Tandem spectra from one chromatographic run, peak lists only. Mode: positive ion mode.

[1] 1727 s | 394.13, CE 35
M/Z	height
161.92	3
229.92	6
247.08	4
248.03	11
265.05	100
319.05	4

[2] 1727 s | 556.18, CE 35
M/Z	height
226.07	4
238.10	16
255.98	10
265.03	29
266.03	3
274.03	61
275.13	6
472.10	17
473.25	5
502.15	8
520.03	10
521.12	3
538.10	100
539.11	29

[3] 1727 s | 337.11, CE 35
M/Z	height
118.92	4
189.98	3
191.01	21
207.94	100

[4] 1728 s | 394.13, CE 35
M/Z	height
162.06	4
229.99	4
231.03	4
247.15	3
248.04	10
249.06	12
265.09	70
266.02	100
320.12	6
377.22	3

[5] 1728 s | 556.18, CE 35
M/Z	height
238.03	21
256.05	14
265.07	23
266.03	21
267.09	27
273.98	74
274.98	39
276.07	18
473.14	16
474.22	29
504.25	13
520.99	12
539.05	99
540.12	100

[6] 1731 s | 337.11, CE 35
M/Z	height
118.91	4
190.16	4
191.03	20
207.95	100
320.13	2

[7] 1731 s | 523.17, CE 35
M/Z	height
161.92	3
229.94	8
247.05	2
248.02	11
264.99	83
274.07	4
319.06	14
331.02	2
376.10	2
394.11	100
430.08	4
448.07	7
505.12	4

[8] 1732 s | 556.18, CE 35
M/Z	height
238.03	19
255.93	10
265.01	15
266.05	13
267.13	25
274.05	65
275.01	24
275.97	19
473.29	9
474.13	25
504.13	14
522.14	14
539.30	39
540.14	100

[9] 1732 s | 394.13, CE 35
M/Z	height
161.92	3
229.93	4
230.88	5
247.22	4
247.99	8
248.95	10
265.04	62
266.01	100
320.11	4
377.10	2

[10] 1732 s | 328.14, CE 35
M/Z	height
310.14	100

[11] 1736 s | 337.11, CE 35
M/Z	height
118.92	4
190.14	4
190.94	21
207.94	100
320.17	2

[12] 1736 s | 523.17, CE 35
M/Z	height
162.01	3
229.88	8
247.17	5
248.08	7
264.98	84
274.03	4
319.13	15
331.03	3
385.16	2
394.08	100
430.04	4
448.21	8
505.18	3

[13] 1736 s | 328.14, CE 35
M/Z	height
310.13	100

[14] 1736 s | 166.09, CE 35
M/Z	height
119.90	100
148.88	4

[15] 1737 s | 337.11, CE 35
M/Z	height
118.90	5
119.91	3
190.04	3
190.98	18
191.93	20
207.96	71
208.99	100
320.10	4
321.17	4

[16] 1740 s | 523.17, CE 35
M/Z	height
161.98	3
229.92	8
247.18	5
248.06	9
265.00	91
274.00	3
310.13	2
319.10	15
330.96	2
376.11	2
394.10	100
430.08	3
448.01	8
505.13	4

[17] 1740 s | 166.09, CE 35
M/Z	height
119.93	100
148.88	4

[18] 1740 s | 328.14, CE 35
M/Z	height
310.13	100

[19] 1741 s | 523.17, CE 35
M/Z	height
229.91	8
231.06	5
247.17	4
248.01	13
248.97	7
265.06	82
266.11	58
319.19	10
320.17	10
394.18	77
395.13	100
431.03	5
449.20	11
506.07	7

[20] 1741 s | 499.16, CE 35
M/Z	height
208.00	3
274.01	7
415.16	25
445.25	7
463.16	34
481.11	100

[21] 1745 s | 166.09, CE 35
M/Z	height
119.89	100
148.89	5

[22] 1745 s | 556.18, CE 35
M/Z	height
226.02	4
238.04	16
248.06	3
255.96	13
265.03	28
274.09	66
391.00	2
472.22	20
502.22	12
520.14	12
538.16	100

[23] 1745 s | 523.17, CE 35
M/Z	height
229.96	8
231.00	4
247.96	12
249.08	7
265.04	77
266.14	53
319.12	10
320.13	10
394.11	57
395.09	100
431.21	5
448.31	4
449.16	8
506.31	4

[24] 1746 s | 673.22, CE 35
M/Z	height
257.90	24
337.11	39
376.40	27
381.99	22
457.96	32
510.22	33
553.41	64
558.44	68
591.33	23
602.06	100
607.93	29
660.76	50
662.57	81
663.19	87

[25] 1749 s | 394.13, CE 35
M/Z	height
161.94	3
229.99	6
246.99	3
248.00	12
265.03	100
319.12	4

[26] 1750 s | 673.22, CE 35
M/Z	height
344.08	50
358.33	35
508.28	100
523.19	50
536.02	32
582.37	31
583.32	49
594.76	31
601.81	86
610.92	45
629.18	30
640.59	52
651.30	69
653.23	91

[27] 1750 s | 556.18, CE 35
M/Z	height
226.07	4
238.10	15
256.03	9
265.10	26
274.05	50
391.00	9
466.34	3
472.13	22
502.22	10
520.12	10
538.11	100

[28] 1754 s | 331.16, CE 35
M/Z	height
120.01	6
166.01	100
313.08	6

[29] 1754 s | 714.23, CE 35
M/Z	height
548.98	100
584.12	8
585.29	3

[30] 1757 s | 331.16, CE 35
M/Z	height
119.99	10
165.94	100
313.16	5

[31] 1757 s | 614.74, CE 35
M/Z	height
338.16	18
357.27	20
448.21	35
449.03	29
450.07	38
486.21	33
495.15	22
499.48	12
500.52	20
524.26	100
525.19	19
568.10	13
596.59	26
597.47	21

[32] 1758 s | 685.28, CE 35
M/Z	height
520.18	100
667.18	4

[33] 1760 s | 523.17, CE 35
M/Z	height
162.04	2
229.97	8
247.00	3
247.98	10
265.00	88
274.10	4
310.11	3
319.16	14
331.09	3
376.05	2
394.11	100
430.15	4
448.14	7
505.22	3

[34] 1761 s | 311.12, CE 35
M/Z	height
135.95	7
164.95	20
181.96	100
293.13	2
294.10	7

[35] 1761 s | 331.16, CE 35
M/Z	height
120.05	8
165.94	100
313.10	6

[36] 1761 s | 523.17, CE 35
M/Z	height
229.87	7
230.91	4
246.93	3
247.97	11
249.07	6
265.01	65
266.06	52
319.13	8
320.17	10
394.11	48
395.10	100
448.03	3
449.06	9
506.17	4

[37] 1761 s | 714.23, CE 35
M/Z	height
549.03	100
584.17	6
585.20	5
623.23	3

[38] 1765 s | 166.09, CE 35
M/Z	height
119.87	100
148.95	5

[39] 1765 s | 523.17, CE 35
M/Z	height
161.99	3
230.01	8
247.21	4
248.05	8
265.03	86
274.03	4
319.07	15
331.11	2
394.11	100
430.11	3
448.15	6
505.19	4

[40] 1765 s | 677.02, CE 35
M/Z	height
338.98	4
346.95	3
374.33	5
418.93	58
465.95	2
472.92	5
496.90	3
529.98	8
548.10	100
601.88	3
614.96	3
633.38	3
641.12	6
659.07	27

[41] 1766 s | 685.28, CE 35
M/Z	height
385.17	4
394.20	2
520.18	100
667.14	7

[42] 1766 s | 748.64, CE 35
M/Z	height
348.15	18
437.93	46
447.82	31
546.37	58
555.43	34
582.70	82
584.96	44
604.39	37
610.02	31
688.47	18
697.53	100
715.79	46
729.52	82
731.52	25

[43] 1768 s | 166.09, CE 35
M/Z	height
119.90	100
148.93	4

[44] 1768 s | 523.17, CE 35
M/Z	height
161.98	3
229.97	8
247.04	4
248.02	11
265.03	84
274.08	4
319.18	16
331.02	3
376.23	3
385.12	3
394.11	100
430.10	4
448.10	9
505.25	5

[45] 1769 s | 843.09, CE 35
M/Z	height
426.02	94
569.75	100
585.33	81
605.73	61
614.57	47
708.58	29
713.23	43
820.84	45
829.14	61

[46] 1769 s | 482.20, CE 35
M/Z	height
166.03	100
224.93	3
298.19	2
316.97	4
353.20	2
464.13	11
473.49	2

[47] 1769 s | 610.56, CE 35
M/Z	height
316.07	24
427.47	21
445.24	60
448.30	100
463.72	31
474.16	21
480.30	28
481.13	57
520.25	28
566.21	41
569.09	33
580.74	31
593.21	20
594.39	23

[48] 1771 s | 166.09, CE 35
M/Z	height
119.92	100
148.90	5

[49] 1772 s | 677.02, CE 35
M/Z	height
378.06	7
384.90	6
413.30	4
419.10	67
511.41	4
514.13	5
515.39	6
530.11	15
546.32	9
548.03	100
562.38	5
602.16	6
658.11	4
659.25	32

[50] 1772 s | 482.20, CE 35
M/Z	height
156.44	3
166.03	100
223.13	5
239.23	3
253.14	3
277.12	4
317.11	5
339.89	3
353.14	3
355.10	4
463.77	4
464.38	8
465.42	3
473.08	7

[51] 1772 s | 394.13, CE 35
M/Z	height
161.89	3
229.99	5
247.15	3
247.95	9
264.99	100
319.16	4
376.06	2

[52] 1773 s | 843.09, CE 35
M/Z	height
407.25	36
449.27	13
579.21	46
637.87	15
673.30	69
680.11	33
762.81	33
766.14	100
799.33	34
805.95	41
809.79	98
825.10	94

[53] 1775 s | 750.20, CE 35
M/Z	height
397.94	18
422.27	48
427.70	24
455.08	29
517.85	24
599.10	47
607.02	57
615.33	22
621.21	29
651.81	50
659.80	31
731.69	34
732.61	100

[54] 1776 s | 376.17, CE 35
M/Z	height
117.89	4
229.03	3
230.13	3
247.06	100
358.12	3

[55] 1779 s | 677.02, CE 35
M/Z	height
418.97	52
434.17	16
466.06	15
502.69	12
515.11	12
530.07	17
545.95	11
547.95	100
571.06	8
614.70	7
651.50	9
653.46	8
659.17	62
663.56	11

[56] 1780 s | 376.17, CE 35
M/Z	height
117.96	5
228.95	5
230.04	3
247.10	100
358.05	3

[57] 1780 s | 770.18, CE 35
M/Z	height
538.09	4
554.17	6
566.10	40
572.22	3
623.17	3
641.10	100
695.09	15
707.05	3
752.26	10

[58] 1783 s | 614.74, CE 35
M/Z	height
257.16	19
282.24	15
314.34	22
356.91	27
384.98	20
491.21	17
524.38	59
525.42	27
531.94	29
554.40	15
581.05	17
586.58	18
596.36	100
597.28	70

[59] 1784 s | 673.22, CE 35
M/Z	height
245.16	17
327.28	30
332.17	13
362.21	27
362.99	20
451.78	10
508.57	45
510.34	13
544.03	100
572.85	18
599.10	16
628.90	22
644.54	14
654.84	44

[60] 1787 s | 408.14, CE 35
M/Z	height
132.98	4
149.88	18
215.99	2
261.04	2
265.01	11
279.10	100
390.11	3

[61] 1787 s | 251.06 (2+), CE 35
M/Z	height
104.92	4
121.92	9
153.91	26
162.02	6
176.71	4
190.42	19
193.99	64
219.09	6
232.98	6
308.04	100
340.03	9
348.10	23
380.08	15
382.08	6

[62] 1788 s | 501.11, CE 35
M/Z	height
178.92	2
194.02	3
219.09	7
250.98	4
347.99	2
372.01	100
426.04	5
483.10	10

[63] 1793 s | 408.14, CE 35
M/Z	height
132.94	3
149.98	18
265.10	2
279.02	100

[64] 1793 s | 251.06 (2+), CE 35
M/Z	height
104.92	6
121.92	21
145.09	7
153.83	23
161.96	36
190.41	32
193.93	75
219.05	5
232.96	8
308.09	100
340.05	53
348.08	26
380.15	44
382.04	5

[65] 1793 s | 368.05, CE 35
M/Z	height
124.93	7
136.77	10
152.85	15
153.94	100
214.30	7
214.96	34
260.07	3
268.03	5
278.05	7
285.95	6
313.97	20
321.99	14
332.06	42
350.05	68

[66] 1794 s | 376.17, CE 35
M/Z	height
117.96	6
230.09	4
247.11	100

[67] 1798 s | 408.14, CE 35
M/Z	height
132.94	4
149.97	18
265.06	2
279.02	100

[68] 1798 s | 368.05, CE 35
M/Z	height
124.88	5
136.79	11
152.91	15
153.88	100
214.19	7
215.02	33
277.95	7
286.00	6
303.87	7
313.92	21
321.95	14
331.96	40
350.01	66
350.78	3

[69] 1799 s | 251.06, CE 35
M/Z	height
104.86	10
119.94	5
121.96	37
144.97	10
153.98	38
162.00	58
174.74	5
176.37	4
177.05	4
190.42	53
193.93	100
211.00	4
218.94	6
232.93	12

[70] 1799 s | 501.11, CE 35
M/Z	height
194.11	2
219.05	4
251.06	5
372.01	100
426.10	3
483.22	7

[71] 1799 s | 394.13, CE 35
M/Z	height
162.02	3
229.92	5
247.00	4
248.04	10
265.01	100
319.07	4

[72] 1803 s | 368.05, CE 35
M/Z	height
124.94	7
136.82	11
152.98	14
153.87	100
214.12	5
214.99	35
277.96	8
285.98	5
303.97	6
314.07	16
322.07	16
331.96	41
350.00	58
350.81	5

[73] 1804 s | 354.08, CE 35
M/Z	height
129.92	3
176.89	8
207.79	11
224.93	100
278.97	9
335.93	3

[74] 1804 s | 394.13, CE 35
M/Z	height
161.91	3
229.91	4
247.13	3
248.04	10
265.05	100
319.14	5
376.15	3

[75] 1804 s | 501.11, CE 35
M/Z	height
162.01	2
210.95	4
219.11	4
251.01	4
371.98	100
426.13	3
483.02	9

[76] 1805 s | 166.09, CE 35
M/Z	height
119.88	100
148.98	4

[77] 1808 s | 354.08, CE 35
M/Z	height
129.97	3
176.92	7
207.85	11
224.94	100
279.03	11
336.00	2

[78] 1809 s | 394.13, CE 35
M/Z	height
161.99	4
230.00	4
247.14	3
248.06	12
265.03	100
319.11	5
330.10	3
376.06	3

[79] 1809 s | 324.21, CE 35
M/Z	height
212.08	4
268.11	100
306.11	2

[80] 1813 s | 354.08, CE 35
M/Z	height
129.93	3
176.93	7
207.88	11
224.92	100
278.99	10
335.96	2

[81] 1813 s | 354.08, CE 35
M/Z	height
129.88	3
130.95	3
176.94	7
178.06	7
207.89	10
208.99	11
224.88	67
225.90	100
279.12	3
280.02	12
337.12	6

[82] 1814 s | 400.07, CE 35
M/Z	height
153.91	39
158.99	15
168.97	7
186.92	100
193.01	13
200.84	23
214.97	5
218.76	20
229.08	14
246.89	21
285.03	8
345.99	9
364.10	16
382.06	71

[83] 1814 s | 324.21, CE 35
M/Z	height
212.02	3
268.11	100

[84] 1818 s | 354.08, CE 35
M/Z	height
129.87	3
176.90	5
177.97	8
207.84	8
208.95	11
224.91	66
225.91	100
279.03	3
280.00	14
336.99	3

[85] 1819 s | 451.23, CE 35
M/Z	height
175.11	19
322.17	100
433.23	16
434.17	3

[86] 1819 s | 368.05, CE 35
M/Z	height
136.94	8
152.99	15
153.91	100
154.93	48
214.79	28
216.00	29
279.02	12
287.09	10
305.11	9
315.10	21
323.01	12
327.25	8
332.96	67
351.00	90

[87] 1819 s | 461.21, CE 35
M/Z	height
213.32	3
242.03	100
313.22	4
314.14	5
330.96	3
369.03	3
371.13	4
391.11	3
414.64	5
417.23	3
425.35	6
429.14	2
436.83	2
443.16	21

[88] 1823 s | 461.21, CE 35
M/Z	height
242.00	100
247.27	2
260.87	3
371.12	4
415.70	3
425.12	2
443.14	14

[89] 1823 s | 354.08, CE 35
M/Z	height
129.81	3
130.94	3
176.97	7
177.96	6
207.92	9
208.89	11
224.94	76
226.02	100
278.98	4
280.05	14
336.97	4

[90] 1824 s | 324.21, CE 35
M/Z	height
212.03	3
268.09	100

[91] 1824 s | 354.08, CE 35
M/Z	height
129.95	3
176.92	4
179.02	3
209.86	12
224.93	9
225.93	7
226.96	100
280.91	12
338.13	3

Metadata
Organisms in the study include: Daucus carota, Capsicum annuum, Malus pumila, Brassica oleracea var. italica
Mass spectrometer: LTQ-FT (Thermo Fisher Scientific)
This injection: tissue: peeled bulb; isolate: KDRI2022_SE62_KP012; organism: Allium cepa
Title: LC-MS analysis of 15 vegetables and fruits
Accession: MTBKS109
